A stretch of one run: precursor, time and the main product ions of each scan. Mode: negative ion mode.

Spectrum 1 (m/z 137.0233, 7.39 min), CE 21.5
top:
93.0331 137.0235

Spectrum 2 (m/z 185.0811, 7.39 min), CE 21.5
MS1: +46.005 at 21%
top:
140.8990 141.0912 156.8935 185.0807
high:
71.0492 71.0535 71.0565 99.9246 123.0804 125.0959
mid:
50.9063 66.9464 67.8897 128.9863

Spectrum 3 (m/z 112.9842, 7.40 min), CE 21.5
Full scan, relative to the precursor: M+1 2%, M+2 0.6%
top:
68.9942
mid:
112.9842

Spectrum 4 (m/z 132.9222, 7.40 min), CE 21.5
top:
115.9193
high:
132.9222
mid:
100.9322 116.9194

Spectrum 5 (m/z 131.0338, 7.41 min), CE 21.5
top:
113.9249
high:
99.9244
mid:
87.0436 98.9377 131.0341
low:
63.9455 85.0644

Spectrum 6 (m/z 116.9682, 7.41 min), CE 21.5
top:
99.9243
high:
100.9245
mid:
116.9680

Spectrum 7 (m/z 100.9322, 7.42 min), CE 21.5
top:
100.9321
high:
99.9244 100.9246
low:
100.9000 100.9668

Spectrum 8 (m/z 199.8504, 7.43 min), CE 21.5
top:
199.8502
mid:
99.9242
low:
70.4687

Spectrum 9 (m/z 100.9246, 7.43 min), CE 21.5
top:
100.9321
high:
99.9243 100.9246
low:
100.9016 100.9669

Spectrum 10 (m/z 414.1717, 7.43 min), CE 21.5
top:
99.9245 369.1739
high:
100.9323 115.9194 144.9223
mid:
56.0871 88.9099 117.1304 131.8434 169.2070 232.1249

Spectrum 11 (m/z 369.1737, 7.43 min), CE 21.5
top:
369.1737
mid:
233.1647 295.1804
low:
70.9202 116.9271 163.1564 191.1603

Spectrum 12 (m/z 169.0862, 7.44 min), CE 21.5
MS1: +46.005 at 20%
top:
125.0959 169.0859
mid:
71.0487 76.0118 91.8858 95.0299 97.0646 125.0590 126.0993 166.8849

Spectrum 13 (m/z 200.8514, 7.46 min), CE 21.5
top:
99.9243

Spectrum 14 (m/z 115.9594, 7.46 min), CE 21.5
top:
99.9243
mid:
70.4090

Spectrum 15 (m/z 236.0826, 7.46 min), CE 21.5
top:
103.9189 176.0249 178.0402
high:
91.9299 135.9928 145.9293 174.0089 236.0856
mid:
62.9325 87.9237 112.9851 146.9368 151.9116 165.9626 190.9284

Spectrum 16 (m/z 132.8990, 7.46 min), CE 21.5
top:
115.9193
mid:
100.9322
low:
116.9196

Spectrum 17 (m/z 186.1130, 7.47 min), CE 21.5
top:
125.0959 186.1126
mid:
71.0465 71.0516 71.0551 99.9246 139.8880 142.8969 158.8918

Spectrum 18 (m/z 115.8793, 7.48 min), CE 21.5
top:
99.9244
high:
69.7654
mid:
115.8806

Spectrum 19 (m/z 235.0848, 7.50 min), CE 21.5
top:
71.0508 71.0545 103.9187 145.0159 146.9589 199.8505
high:
71.0453 90.9324 102.9321 148.9587 159.0833 178.0401 180.0246

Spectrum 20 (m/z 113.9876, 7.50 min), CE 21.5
top:
68.9942 69.9976
high:
97.9298
mid:
69.8800 113.9877
low:
52.9875 57.0330 74.0528

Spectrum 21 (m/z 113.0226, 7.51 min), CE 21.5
top:
68.9942

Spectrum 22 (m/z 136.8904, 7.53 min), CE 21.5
top:
136.8905
mid:
93.0331
low:
99.9242

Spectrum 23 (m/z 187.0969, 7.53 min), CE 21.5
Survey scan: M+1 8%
top:
187.0969
high:
125.0960
mid:
115.9193 142.8967 143.8979 158.8924 159.8927
low:
82.9369 99.9243 113.9252 116.9271 143.0703

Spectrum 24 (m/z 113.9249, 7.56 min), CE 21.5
top:
113.9249
high:
68.9942 69.9976
mid:
97.9299
low:
70.9418

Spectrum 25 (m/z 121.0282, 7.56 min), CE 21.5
top:
121.0282
low:
94.0283

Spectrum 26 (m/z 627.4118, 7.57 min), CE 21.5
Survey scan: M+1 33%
top:
68.9672 627.4115
high:
499.3639
mid:
83.0484 125.0960 255.2321 261.1350 403.2375 457.3194
low:
65.9057 143.1212 309.7014 389.1834 594.9304 616.8773

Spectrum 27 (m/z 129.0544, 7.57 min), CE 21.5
top:
85.0280 99.9242
high:
59.0273 83.0488 84.9371 129.0545

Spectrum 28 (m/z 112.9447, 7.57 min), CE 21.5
top:
68.9942

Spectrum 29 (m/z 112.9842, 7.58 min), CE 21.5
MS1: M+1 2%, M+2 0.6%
top:
68.9942
mid:
112.9843

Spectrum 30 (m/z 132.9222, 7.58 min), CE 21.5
top:
115.9193
high:
132.9222
mid:
100.9322 116.9194

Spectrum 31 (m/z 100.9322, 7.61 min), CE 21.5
top:
100.9321
high:
99.9244 100.9246
low:
100.8973 100.9639

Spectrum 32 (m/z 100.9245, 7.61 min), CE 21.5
top:
100.9246
low:
83.9294

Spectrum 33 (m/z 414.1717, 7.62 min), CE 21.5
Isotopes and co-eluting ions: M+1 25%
top:
99.9244 369.1738
high:
115.9192 144.9223
mid:
51.0664 94.9924 100.9323 112.9343 207.0312 256.8503

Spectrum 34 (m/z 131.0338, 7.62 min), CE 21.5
top:
113.9249
high:
68.8923 68.8966 99.9244
mid:
85.0645 87.0437 98.9378 131.0341

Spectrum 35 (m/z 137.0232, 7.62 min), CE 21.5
top:
93.0332 137.0231
high:
99.9247
mid:
108.0212 108.8983

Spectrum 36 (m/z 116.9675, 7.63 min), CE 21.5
top:
99.9244
high:
100.9245

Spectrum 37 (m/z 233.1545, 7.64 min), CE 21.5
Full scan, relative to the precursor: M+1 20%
top:
233.1542
mid:
70.1034
low:
54.9878 58.9808 66.0525 70.0992 83.0486 215.9000

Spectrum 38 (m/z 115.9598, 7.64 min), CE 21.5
top:
99.9243
high:
69.3364
mid:
115.9605

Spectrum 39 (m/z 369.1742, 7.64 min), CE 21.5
top:
369.1737
mid:
116.9272 233.1658 295.1811
low:
115.9195 128.9886 141.8686 179.8827 197.1170 293.2570 332.1570

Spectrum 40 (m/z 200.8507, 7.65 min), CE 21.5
top:
99.9243

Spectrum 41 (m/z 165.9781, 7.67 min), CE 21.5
top:
165.9781
low:
61.0776

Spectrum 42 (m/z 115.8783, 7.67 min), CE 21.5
top:
99.9244
mid:
70.0264 70.0307 115.8804

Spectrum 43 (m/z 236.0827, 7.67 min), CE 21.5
top:
69.9264 176.0242 178.0404
high:
91.9299 103.9186 174.0085 190.9269 236.0830
mid:
95.9492 105.9347 107.9242 145.9295 206.2582

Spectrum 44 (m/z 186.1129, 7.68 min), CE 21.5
top:
125.0959 186.1127
high:
70.9986
mid:
70.9945 128.8931 141.9033 142.8968 158.8918

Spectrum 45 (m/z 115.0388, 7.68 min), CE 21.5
top:
99.9244
mid:
68.9943 97.9299
low:
71.0507

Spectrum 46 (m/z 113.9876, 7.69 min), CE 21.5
top:
68.9942 69.9976 97.9298
high:
69.8793 113.9877

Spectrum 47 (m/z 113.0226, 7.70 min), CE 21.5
top:
68.9942

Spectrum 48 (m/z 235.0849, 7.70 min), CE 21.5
top:
90.9322 103.9188 145.0157 146.9583 173.0114 178.0399 199.8509
high:
53.0149 106.9266 128.9845 134.8932 150.8235 176.0232 181.0756 231.1597

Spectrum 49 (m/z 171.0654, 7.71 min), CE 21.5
top:
127.0753
high:
171.0653
mid:
127.1111 134.8922

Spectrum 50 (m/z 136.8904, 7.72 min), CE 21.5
top:
136.8906
mid:
93.0333
low:
66.0890

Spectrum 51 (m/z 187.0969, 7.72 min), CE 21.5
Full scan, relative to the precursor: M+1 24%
top:
125.0959 187.0969
mid:
142.8973 143.8979 158.8924 159.8929
low:
98.9375 99.9241 113.9252 125.0601 126.0998

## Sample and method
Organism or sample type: Solanum lycopersicum
MS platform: Thermo Q Exactive Plus Orbitrap
Sample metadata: treatment: control (no waterlogging); material: roots; strain: Moneymaker; method: C30 reversed phase, negative mode; extract: isopropanol/chloroform/methanol lipid extraction; chromatography: Reversed phase; Thermo Accucore C30 (150 x 2.1mm,2.6um)
Title: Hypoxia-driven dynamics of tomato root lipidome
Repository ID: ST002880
